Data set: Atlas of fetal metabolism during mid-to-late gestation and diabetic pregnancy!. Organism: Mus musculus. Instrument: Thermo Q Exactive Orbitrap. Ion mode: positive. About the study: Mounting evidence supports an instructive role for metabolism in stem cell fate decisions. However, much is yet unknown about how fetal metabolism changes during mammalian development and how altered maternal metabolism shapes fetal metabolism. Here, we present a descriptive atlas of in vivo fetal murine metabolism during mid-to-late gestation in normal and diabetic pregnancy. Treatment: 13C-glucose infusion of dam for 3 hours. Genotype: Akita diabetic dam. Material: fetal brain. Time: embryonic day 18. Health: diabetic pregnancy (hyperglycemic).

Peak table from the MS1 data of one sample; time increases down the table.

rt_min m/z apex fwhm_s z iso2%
20.72 212.1113 8.2e3 105 - -
20.72 190.1437 4.7e3 291 - -
20.72 169.0857 3.9e3 94 - -
20.84 274.9434 1.7e4 294 - -
20.84 189.1228 4.1e3 126 - -
20.84 151.0864 3.8e3 95 - -
20.84 174.1487 3.7e3 52 - -
20.90 294.0245 7.6e3 283 - -
20.90 271.0897 4.8e3 143 - -
20.90 419.8912 4.1e3 38 - -
20.90 348.9774 3.7e3 28 - -
20.96 212.0706 9.0e3 56 - -
21.01 212.1145 7.2e3 111 - -
21.07 212.1746 5.3e4 45 - -
21.07 198.0008 3.7e4 304 - -
21.07 120.0237 1.6e4 322 - -
21.07 124.0412 1.2e4 315 - -
21.07 260.9970 1.1e4 267 - -
21.07 219.9708 9.0e3 263 - -
21.07 341.9371 6.3e3 245 - -
21.07 118.0057 6.2e3 260 - -
21.07 198.0164 5.3e3 104 - -
21.07 223.9799 5.2e3 267 - -
21.07 359.9469 4.0e3 56 - -
21.07 117.0912 3.7e3 52 - -
21.13 197.0167 9.1e4 294 - -
21.13 250.9937 4.8e4 283 - -
21.13 188.1755 4.6e4 108 1 -
21.13 195.9826 3.6e4 284 - -
21.13 199.9958 2.3e4 274 - -
21.13 156.0025 1.5e4 260 - -
21.13 203.9932 1.1e4 266 - -
21.13 199.0141 4.6e3 270 - -
21.13 161.0499 4.5e3 66 - -
21.13 116.1072 3.5e3 35 - -
21.19 180.0026 9.6e3 271 - -
21.19 201.9727 4.7e3 267 - -
21.19 232.1176 3.8e3 32 - -
21.19 204.1595 3.7e3 35 - -
21.19 232.1648 3.7e3 56 - -
21.19 101.0600 3.5e3 94 - -
21.31 81.0176 7.5e3 594 - -
21.31 183.1012 4.5e3 42 - -
21.31 198.1233 3.9e3 83 - -
21.36 212.1380 1.2e4 28 - -
21.36 297.9476 5.4e3 142 - -
21.36 319.9290 4.9e3 253 - -
21.36 348.9774 3.7e3 14 - -
21.36 150.0265 3.6e3 49 - -
21.48 335.9062 5.3e3 270 - -
21.48 240.1701 3.7e3 31 - -
21.54 277.9569 1.4e4 290 - -
21.54 117.0912 3.9e3 66 - -
21.54 227.0623 3.6e3 90 - -
21.60 119.0397 1.2e5 319 - -
21.66 178.9685 1.4e4 271 - -
21.66 142.0517 7.1e3 284 - -
21.66 235.9773 5.5e3 249 - -
21.66 129.0910 4.5e3 284 - -
21.66 124.0437 4.5e3 274 - -
21.66 226.0972 4.2e3 178 - -
21.66 177.0857 3.8e3 87 - -
21.66 187.0962 3.7e3 94 - -
21.71 212.0148 4.5e4 55 - -
21.71 212.0590 4.0e4 66 - -
21.71 233.9672 1.9e4 287 - -
21.71 145.0187 1.9e4 353 - -
21.71 312.9996 8.9e3 231 - -
21.71 288.1951 4.2e3 98 - -
21.71 254.0631 4.1e3 77 - -
21.71 370.2327 3.6e3 21 - -
21.77 196.9667 1.2e4 277 - -
21.77 215.1021 5.4e3 305 - -
21.77 260.9426 5.2e3 228 - -
21.77 112.0508 4.2e3 238 - -
21.77 104.0991 3.8e3 31 - -
21.83 216.0476 1.2e4 280 - -
21.83 174.0131 9.4e3 253 - -
21.83 375.9244 7.3e3 242 - -
21.83 282.9245 6.6e3 260 - -
21.83 143.0107 5.0e3 174 - -
21.83 162.9979 4.3e3 80 - -
21.83 118.0820 3.6e3 59 - -
21.83 277.0943 3.5e3 38 - -
21.89 263.9600 6.6e3 270 - -
21.89 212.1208 5.3e3 24 - -
21.89 275.9560 5.2e3 214 - -
21.89 445.0541 3.5e3 24 - -
21.94 304.9860 5.7e3 199 - -
21.94 348.9778 3.8e3 48 - -
21.94 183.0271 3.8e3 59 - -
21.94 205.1181 3.6e3 80 - -
22.00 118.1002 4.7e3 73 - -
22.00 84.0449 4.5e3 111 - -
22.06 186.0359 4.8e3 97 - -
22.06 277.9695 4.4e3 122 - -
22.12 142.0054 2.1e4 284 - -
22.12 165.0703 7.6e3 288 - -
22.12 138.0704 6.1e3 271 - -
22.12 224.0755 5.3e3 118 - -
